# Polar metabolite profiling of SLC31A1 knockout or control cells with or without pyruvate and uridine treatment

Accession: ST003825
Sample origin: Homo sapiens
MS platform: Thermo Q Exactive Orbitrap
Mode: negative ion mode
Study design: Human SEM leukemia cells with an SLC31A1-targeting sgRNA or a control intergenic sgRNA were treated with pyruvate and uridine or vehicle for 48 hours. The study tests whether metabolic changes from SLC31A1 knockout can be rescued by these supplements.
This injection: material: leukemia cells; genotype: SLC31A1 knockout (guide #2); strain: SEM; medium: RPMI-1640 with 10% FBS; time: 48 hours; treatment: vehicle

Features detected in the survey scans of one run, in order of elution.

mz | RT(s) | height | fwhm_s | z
323.026 | 476 | 1.0e5 | 7 | -
308.067 | 477 | 1.6e6 | 10 | -
341.019 | 477 | 1.5e6 | 8 | 1
459.045 | 477 | 4.9e5 | 7 | 1
295.013 | 477 | 3.0e5 | 9 | -
391.002 | 477 | 1.8e5 | 10 | -
307.085 | 477 | 1.0e5 | 7 | -
558.999 | 477 | 8.8e4 | 12 | -
489.055 | 477 | 8.7e4 | 4 | -
87.009 | 477 | 1.5e6 | 15 | -
313.023 | 477 | 1.1e6 | 6 | 1
263.058 | 477 | 8.8e5 | 12 | 1
351.056 | 477 | 2.4e5 | 8 | -
325.024 | 477 | 2.0e5 | 7 | -
393.069 | 477 | 1.9e5 | 4 | -
343.035 | 477 | 1.6e5 | 7 | -
469.083 | 477 | 1.6e5 | 4 | -
509.021 | 477 | 1.4e5 | 6 | -
419.998 | 477 | 1.3e5 | 4 | -
431.051 | 478 | 1.6e5 | 6 | -
273.073 | 478 | 1.5e5 | 9 | -
271.067 | 479 | 1.5e6 | 6 | -
321.046 | 479 | 8.9e5 | 16 | -
155.000 | 479 | 7.7e5 | 9 | -
316.991 | 479 | 6.8e5 | 12 | 1
340.078 | 479 | 2.3e5 | 13 | -
237.062 | 479 | 2.2e5 | 4 | -
287.040 | 479 | 1.9e5 | 4 | -
249.025 | 480 | 1.3e6 | 43 | -
197.808 | 480 | 5.1e5 | 12 | -
189.041 | 480 | 3.7e5 | 18 | -
192.989 | 480 | 3.1e5 | 6 | -
449.074 | 480 | 2.4e5 | 16 | -
264.073 | 480 | 2.0e5 | 4 | -
366.970 | 480 | 1.5e5 | 4 | -
244.023 | 480 | 1.3e5 | 7 | -
357.068 | 480 | 1.2e5 | 10 | -
311.062 | 482 | 1.3e6 | 10 | -
226.012 | 482 | 8.6e5 | 25 | -
149.045 | 482 | 6.1e5 | 13 | -
315.057 | 482 | 4.0e5 | 4 | -
343.052 | 482 | 4.0e5 | 6 | -
195.811 | 482 | 3.7e5 | 10 | -
101.004 | 482 | 1.9e5 | 7 | -
322.049 | 482 | 1.7e5 | 28 | -
142.015 | 482 | 1.7e5 | 6 | -
230.067 | 482 | 1.6e5 | 4 | -
330.021 | 482 | 1.6e5 | 4 | -
318.986 | 482 | 1.4e5 | 4 | -
359.062 | 482 | 1.3e5 | 4 | -
341.074 | 482 | 1.3e5 | 10 | -
134.989 | 483 | 1.2e6 | 16 | -
391.065 | 483 | 2.1e5 | 4 | -
250.029 | 483 | 1.8e5 | 7 | -
403.556 | 483 | 1.5e5 | 12 | -
347.002 | 483 | 1.4e5 | 4 | -
469.030 | 484 | 1.6e5 | 7 | -
586.994 | 484 | 1.2e5 | 18 | -
88.040 | 485 | 1.1e6 | 24 | -
214.996 | 485 | 9.1e5 | 12 | -
155.000 | 485 | 6.3e5 | 7 | -
216.994 | 485 | 4.4e5 | 7 | -
290.041 | 485 | 3.1e5 | 4 | -
371.047 | 485 | 3.1e5 | 6 | -
228.010 | 485 | 2.9e5 | 25 | -
73.029 | 485 | 2.7e5 | 18 | -
312.066 | 485 | 2.0e5 | 9 | -
365.074 | 485 | 1.9e5 | 4 | -
222.992 | 485 | 1.9e5 | 4 | -
333.062 | 485 | 1.6e5 | 4 | -
562.955 | 485 | 1.6e5 | 4 | -
352.015 | 485 | 1.5e5 | 4 | -
118.051 | 486 | 6.5e5 | 15 | -
285.025 | 486 | 4.6e5 | 6 | -
206.031 | 486 | 4.2e5 | 10 | -
305.016 | 486 | 3.8e5 | 9 | -
86.001 | 486 | 3.7e5 | 12 | -
331.029 | 486 | 3.7e5 | 7 | -
311.053 | 486 | 2.6e5 | 6 | -
349.077 | 486 | 2.3e5 | 4 | -
377.035 | 486 | 2.2e5 | 7 | -
187.025 | 486 | 2.0e5 | 6 | -
357.069 | 486 | 2.0e5 | 4 | -
405.030 | 486 | 1.8e5 | 4 | -
381.029 | 486 | 1.7e5 | 4 | -
289.056 | 486 | 1.5e5 | 4 | -
275.014 | 486 | 1.4e5 | 4 | -
299.022 | 487 | 2.2e5 | 10 | -
210.983 | 488 | 5.8e5 | 48 | -
183.007 | 488 | 5.4e5 | 18 | -
152.996 | 488 | 4.0e5 | 12 | -
395.064 | 488 | 3.7e5 | 6 | -
262.057 | 488 | 3.0e5 | 10 | -
358.040 | 488 | 1.4e5 | 13 | -
459.098 | 488 | 1.4e5 | 4 | -
353.036 | 488 | 1.3e5 | 4 | -
236.997 | 488 | 1.2e5 | 4 | -
365.054 | 489 | 1.3e6 | 11 | 1
362.041 | 489 | 1.1e6 | 9 | -
140.983 | 489 | 6.9e5 | 16 | -
130.023 | 489 | 6.9e5 | 33 | -
345.028 | 489 | 6.2e5 | 7 | 1
288.041 | 489 | 5.2e5 | 14 | -
323.043 | 489 | 4.8e5 | 18 | -
390.036 | 489 | 4.5e5 | 9 | -
341.019 | 489 | 4.3e5 | 6 | -
319.048 | 489 | 4.1e5 | 9 | -
379.069 | 489 | 2.7e5 | 7 | -
392.037 | 489 | 2.4e5 | 7 | -
339.046 | 489 | 2.3e5 | 7 | -
374.081 | 489 | 2.2e5 | 12 | -
193.036 | 489 | 2.2e5 | 12 | -
321.082 | 489 | 2.0e5 | 7 | 1
433.061 | 489 | 1.6e5 | 4 | 1
359.063 | 489 | 1.3e5 | 4 | -
348.057 | 489 | 1.3e5 | 13 | -
540.987 | 489 | 1.2e5 | 4 | -
241.036 | 489 | 1.1e5 | 4 | -
317.033 | 490 | 7.6e5 | 15 | 1
379.033 | 490 | 1.9e5 | 9 | -
160.025 | 491 | 6.7e5 | 22 | -
235.046 | 491 | 6.7e5 | 30 | 1
145.026 | 491 | 4.8e5 | 9 | -
364.057 | 491 | 4.4e5 | 6 | -
124.988 | 491 | 3.9e5 | 13 | -
375.998 | 491 | 2.3e5 | 9 | -
344.031 | 491 | 2.1e5 | 6 | -
292.068 | 491 | 1.9e5 | 15 | -
313.019 | 491 | 1.7e5 | 15 | -
228.000 | 491 | 1.6e5 | 4 | -
401.057 | 491 | 1.6e5 | 13 | -
497.024 | 491 | 1.5e5 | 4 | -
353.009 | 491 | 1.4e5 | 4 | -
349.059 | 491 | 1.3e5 | 6 | -
578.950 | 491 | 1.3e5 | 6 | -
305.033 | 491 | 1.1e5 | 10 | -
174.041 | 492 | 1.2e6 | 31 | -
373.078 | 492 | 7.9e5 | 21 | -
248.973 | 492 | 2.2e5 | 14 | -
664.120 | 492 | 2.1e5 | 11 | 1
316.037 | 492 | 1.7e5 | 20 | -
366.074 | 492 | 1.5e5 | 4 | -
506.981 | 492 | 1.3e5 | 13 | -
561.970 | 492 | 1.2e5 | 4 | -
351.057 | 492 | 1.1e5 | 3 | -
403.557 | 492 | 1.0e5 | 3 | -
352.015 | 492 | 9.4e4 | 4 | -
378.037 | 492 | 8.5e4 | 3 | -
145.024 | 494 | 5.9e5 | 9 | -
253.057 | 494 | 2.9e5 | 15 | -
120.999 | 494 | 2.0e5 | 14 | -
98.025 | 494 | 1.8e5 | 21 | -
135.039 | 494 | 1.7e5 | 6 | -
365.073 | 494 | 1.7e5 | 8 | -
333.027 | 494 | 1.6e5 | 6 | -
222.992 | 494 | 1.6e5 | 7 | -
465.070 | 494 | 8.7e4 | 6 | -
145.061 | 495 | 1.6e6 | 6 | -
305.052 | 495 | 1.1e6 | 18 | -
351.038 | 495 | 3.3e5 | 15 | -
174.013 | 495 | 2.9e5 | 16 | -
363.093 | 495 | 2.8e5 | 20 | -
311.052 | 495 | 2.0e5 | 7 | -
228.000 | 495 | 2.0e5 | 5 | -
172.025 | 495 | 1.7e5 | 21 | -
417.067 | 495 | 1.6e5 | 5 | -
325.042 | 495 | 1.6e5 | 5 | -
409.043 | 495 | 1.6e5 | 7 | -
407.063 | 495 | 1.3e5 | 9 | -
320.966 | 495 | 1.1e5 | 12 | -
367.089 | 495 | 9.8e4 | 15 | -
378.049 | 495 | 9.6e4 | 5 | -
353.037 | 495 | 8.9e4 | 4 | -
280.983 | 495 | 8.8e4 | 6 | -
350.042 | 495 | 8.5e4 | 10 | -
459.058 | 495 | 8.4e4 | 4 | -
446.990 | 495 | 8.3e4 | 6 | -
461.075 | 495 | 8.3e4 | 6 | -
393.047 | 495 | 8.1e4 | 6 | -
423.079 | 496 | 1.7e5 | 18 | -
139.985 | 497 | 1.5e6 | 16 | -
135.025 | 497 | 8.7e5 | 12 | -
145.002 | 497 | 3.5e5 | 8 | -
113.024 | 497 | 3.3e5 | 22 | -
226.018 | 497 | 2.9e5 | 6 | -
233.030 | 497 | 2.6e5 | 3 | -
381.049 | 497 | 2.4e5 | 15 | -
229.035 | 497 | 2.1e5 | 6 | -
162.969 | 497 | 1.6e5 | 6 | -
515.089 | 497 | 1.5e5 | 21 | -
230.986 | 497 | 1.3e5 | 5 | -
330.062 | 497 | 1.1e5 | 5 | -
244.023 | 497 | 1.1e5 | 3 | -
303.050 | 497 | 1.0e5 | 5 | -
361.041 | 497 | 8.2e4 | 17 | -
421.080 | 497 | 8.1e4 | 11 | -
320.063 | 498 | 2.4e5 | 27 | -
563.950 | 498 | 2.4e5 | 18 | 1
179.020 | 498 | 2.4e5 | 21 | -
159.030 | 498 | 1.9e5 | 22 | -
267.072 | 498 | 1.8e5 | 17 | -
291.052 | 498 | 1.7e5 | 12 | -
162.041 | 498 | 1.6e5 | 19 | -
228.010 | 498 | 1.5e5 | 20 | -
393.068 | 498 | 1.2e5 | 5 | -
495.080 | 498 | 1.1e5 | 9 | -
239.004 | 498 | 1.1e5 | 5 | -
471.055 | 498 | 8.2e4 | 5 | -
323.009 | 498 | 8.1e4 | 5 | -
329.052 | 498 | 8.0e4 | 5 | -
431.063 | 498 | 7.9e4 | 5 | -
277.038 | 498 | 7.6e4 | 6 | -
309.083 | 499 | 7.8e4 | 16 | -
151.004 | 500 | 1.6e6 | 17 | -
145.060 | 500 | 1.1e6 | 11 | -
112.988 | 500 | 5.7e5 | 6 | -
201.041 | 500 | 5.3e5 | 34 | -
163.019 | 500 | 2.2e5 | 6 | -
123.009 | 500 | 2.2e5 | 15 | -
199.991 | 500 | 1.8e5 | 15 | -
467.084 | 500 | 1.3e5 | 14 | -
290.088 | 500 | 8.9e4 | 5 | -
431.105 | 500 | 7.8e4 | 5 | -
250.065 | 500 | 7.5e4 | 8 | -
353.054 | 501 | 3.8e5 | 25 | -
96.977 | 501 | 2.1e5 | 9 | -
166.999 | 501 | 2.0e5 | 14 | -
264.073 | 501 | 1.8e5 | 18 | 1
173.046 | 501 | 1.6e5 | 11 | -
281.471 | 501 | 1.4e5 | 5 | -
351.075 | 501 | 1.4e5 | 12 | -
116.983 | 501 | 1.3e5 | 18 | -
307.032 | 501 | 1.1e5 | 13 | -
227.202 | 501 | 8.7e4 | 5 | -
229.959 | 501 | 8.6e4 | 6 | -
321.028 | 501 | 7.8e4 | 12 | -
371.020 | 503 | 6.4e5 | 19 | 1
201.052 | 503 | 2.3e5 | 12 | -
144.995 | 503 | 2.1e5 | 9 | -
118.030 | 503 | 1.8e5 | 22 | -
230.987 | 503 | 8.8e4 | 5 | -
489.089 | 503 | 7.5e4 | 33 | -
237.062 | 504 | 7.8e5 | 28 | -
91.022 | 504 | 3.1e5 | 22 | -
183.007 | 504 | 1.6e5 | 16 | -
593.101 | 504 | 1.5e5 | 15 | -
292.087 | 504 | 1.3e5 | 5 | -
304.067 | 504 | 9.5e4 | 5 | -
233.056 | 504 | 9.2e4 | 5 | -
276.044 | 504 | 7.8e4 | 5 | -
242.176 | 504 | 7.6e4 | 5 | -
331.068 | 505 | 6.9e5 | 57 | -
135.025 | 506 | 4.2e5 | 6 | -
255.992 | 506 | 3.3e5 | 13 | -
122.991 | 506 | 2.2e5 | 14 | -
233.067 | 506 | 2.1e5 | 11 | -
143.035 | 506 | 2.1e5 | 16 | -
226.018 | 506 | 2.0e5 | 6 | -
215.056 | 506 | 2.0e5 | 10 | -
200.998 | 506 | 1.7e5 | 10 | -
411.098 | 506 | 1.1e5 | 27 | -
238.979 | 506 | 9.5e4 | 6 | -
231.062 | 507 | 3.0e5 | 15 | 1
293.069 | 507 | 1.1e5 | 7 | -
165.096 | 507 | 2.8e5 | 6 | -
201.982 | 507 | 2.4e5 | 18 | -
148.033 | 507 | 2.0e5 | 24 | -
166.015 | 507 | 1.9e5 | 15 | -
211.001 | 507 | 1.8e5 | 10 | -
351.055 | 507 | 1.8e5 | 14 | -
126.020 | 507 | 1.5e5 | 12 | -
303.466 | 507 | 1.4e5 | 13 | -
185.987 | 507 | 1.4e5 | 9 | -
393.068 | 507 | 1.1e5 | 4 | -
238.065 | 507 | 1.1e5 | 9 | -
273.061 | 507 | 8.0e4 | 10 | -
383.084 | 507 | 7.6e4 | 6 | -
380.065 | 508 | 8.4e4 | 18 | -
168.012 | 509 | 1.2e6 | 13 | -
125.024 | 509 | 4.3e5 | 31 | -
234.062 | 509 | 3.0e5 | 12 | -
212.002 | 509 | 2.6e5 | 16 | -
329.073 | 509 | 2.6e5 | 12 | -
123.061 | 509 | 2.5e5 | 13 | -
136.040 | 509 | 2.0e5 | 30 | -
148.022 | 509 | 1.7e5 | 6 | -
137.024 | 509 | 1.6e5 | 18 | -
170.009 | 509 | 1.5e5 | 7 | -
138.986 | 509 | 1.4e5 | 9 | -
289.056 | 509 | 1.3e5 | 9 | -
114.056 | 509 | 1.2e5 | 10 | -
355.034 | 509 | 1.1e5 | 9 | -
290.991 | 509 | 9.2e4 | 4 | -
277.145 | 509 | 7.5e4 | 9 | -
308.098 | 510 | 3.1e5 | 12 | -
203.020 | 510 | 1.3e6 | 13 | -
118.051 | 510 | 6.4e5 | 15 | -
369.085 | 510 | 5.7e5 | 8 | 1
106.996 | 510 | 5.5e5 | 39 | -
331.088 | 510 | 3.8e5 | 12 | -
196.055 | 510 | 2.3e5 | 7 | -
408.060 | 510 | 2.1e5 | 21 | -
221.067 | 510 | 2.0e5 | 11 | -
402.014 | 510 | 2.0e5 | 11 | -
214.996 | 510 | 1.8e5 | 6 | -
269.014 | 510 | 1.8e5 | 16 | -
382.081 | 510 | 1.4e5 | 7 | -
269.030 | 510 | 1.3e5 | 6 | -
451.022 | 510 | 1.2e5 | 6 | -
305.015 | 510 | 1.2e5 | 4 | -
451.091 | 510 | 1.2e5 | 6 | -
284.041 | 510 | 1.2e5 | 4 | -
343.034 | 510 | 1.2e5 | 9 | -
322.980 | 510 | 1.1e5 | 9 | -
115.040 | 510 | 1.1e5 | 13 | -
382.067 | 510 | 1.1e5 | 4 | -
371.064 | 510 | 1.0e5 | 4 | -
422.040 | 510 | 9.7e4 | 4 | -
607.940 | 510 | 9.3e4 | 15 | 1
441.107 | 510 | 9.0e4 | 4 | -
395.047 | 510 | 8.9e4 | 14 | -
358.072 | 510 | 8.1e4 | 6 | -
275.077 | 510 | 7.9e4 | 4 | -
291.072 | 512 | 7.5e5 | 27 | -
353.071 | 512 | 5.1e5 | 10 | -
154.062 | 512 | 4.8e5 | 15 | -
193.035 | 512 | 2.9e5 | 9 | -
221.030 | 512 | 1.7e5 | 12 | -
345.067 | 512 | 1.1e5 | 15 | -
130.051 | 513 | 1.7e6 | 13 | -
357.068 | 513 | 4.3e5 | 15 | -
164.982 | 513 | 2.7e5 | 6 | -
193.008 | 513 | 2.1e5 | 31 | -
145.002 | 513 | 1.9e5 | 10 | -
187.024 | 513 | 1.9e5 | 13 | -
222.999 | 513 | 1.5e5 | 12 | -
319.031 | 513 | 1.3e5 | 10 | -
71.014 | 515 | 1.3e6 | 6 | -
152.989 | 515 | 9.9e5 | 13 | -
145.009 | 515 | 9.1e5 | 9 | -
163.074 | 515 | 8.1e5 | 13 | -
439.149 | 515 | 6.7e5 | 6 | 1
229.987 | 515 | 5.2e5 | 4 | -
145.061 | 515 | 4.6e5 | 12 | -
276.988 | 515 | 4.5e5 | 4 | -
363.038 | 515 | 3.4e5 | 4 | -
100.040 | 515 | 3.3e5 | 40 | -
350.976 | 515 | 3.3e5 | 3 | -
260.992 | 515 | 3.1e5 | 4 | -
110.025 | 515 | 2.9e5 | 27 | -
419.064 | 515 | 2.7e5 | 15 | -
155.035 | 515 | 2.6e5 | 25 | -
586.994 | 515 | 2.5e5 | 4 | -
205.036 | 515 | 2.4e5 | 7 | -
74.025 | 515 | 2.3e5 | 22 | -
198.986 | 515 | 1.9e5 | 25 | -
273.073 | 515 | 1.8e5 | 7 | -
108.004 | 515 | 1.8e5 | 19 | -
125.007 | 515 | 1.7e5 | 24 | -
383.986 | 515 | 1.7e5 | 12 | -
293.069 | 515 | 1.5e5 | 7 | -
166.054 | 515 | 1.4e5 | 16 | -
440.094 | 515 | 1.4e5 | 4 | -
86.025 | 515 | 1.4e5 | 12 | -
368.090 | 515 | 1.1e5 | 13 | -
156.001 | 515 | 1.1e5 | 9 | -
316.991 | 515 | 1.1e5 | 4 | -
457.084 | 515 | 1.1e5 | 4 | -
439.091 | 516 | 3.0e5 | 12 | -
333.046 | 516 | 2.9e5 | 19 | -
242.080 | 516 | 2.6e5 | 10 | -
145.021 | 516 | 8.1e5 | 6 | -
213.982 | 516 | 4.1e5 | 36 | -
165.020 | 516 | 3.2e5 | 33 | -
366.057 | 516 | 2.4e5 | 18 | -
153.019 | 516 | 2.3e5 | 9 | -
207.051 | 516 | 2.1e5 | 22 | -
381.085 | 516 | 1.9e5 | 13 | -
165.064 | 516 | 1.5e5 | 12 | -
121.041 | 516 | 1.4e5 | 9 | -
397.100 | 516 | 9.0e4 | 4 | -
246.062 | 516 | 8.1e4 | 4 | -
223.046 | 518 | 3.7e5 | 13 | -
88.988 | 518 | 2.7e5 | 46 | -
351.093 | 518 | 2.1e5 | 16 | 1
123.009 | 518 | 1.7e5 | 6 | -
292.073 | 518 | 1.6e5 | 10 | -
96.977 | 518 | 1.5e5 | 9 | -
126.020 | 518 | 1.4e5 | 6 | -
143.035 | 518 | 1.4e5 | 6 | -
422.144 | 518 | 1.2e5 | 9 | -
487.095 | 518 | 1.0e5 | 6 | -
418.068 | 518 | 9.4e4 | 10 | -
294.070 | 518 | 8.8e4 | 4 | -
364.057 | 519 | 4.9e5 | 18 | -
383.065 | 519 | 2.9e5 | 18 | -
256.096 | 519 | 1.8e5 | 9 | -
438.094 | 519 | 8.2e4 | 10 | -
88.040 | 519 | 1.1e6 | 12 | -
155.000 | 519 | 1.0e6 | 45 | -
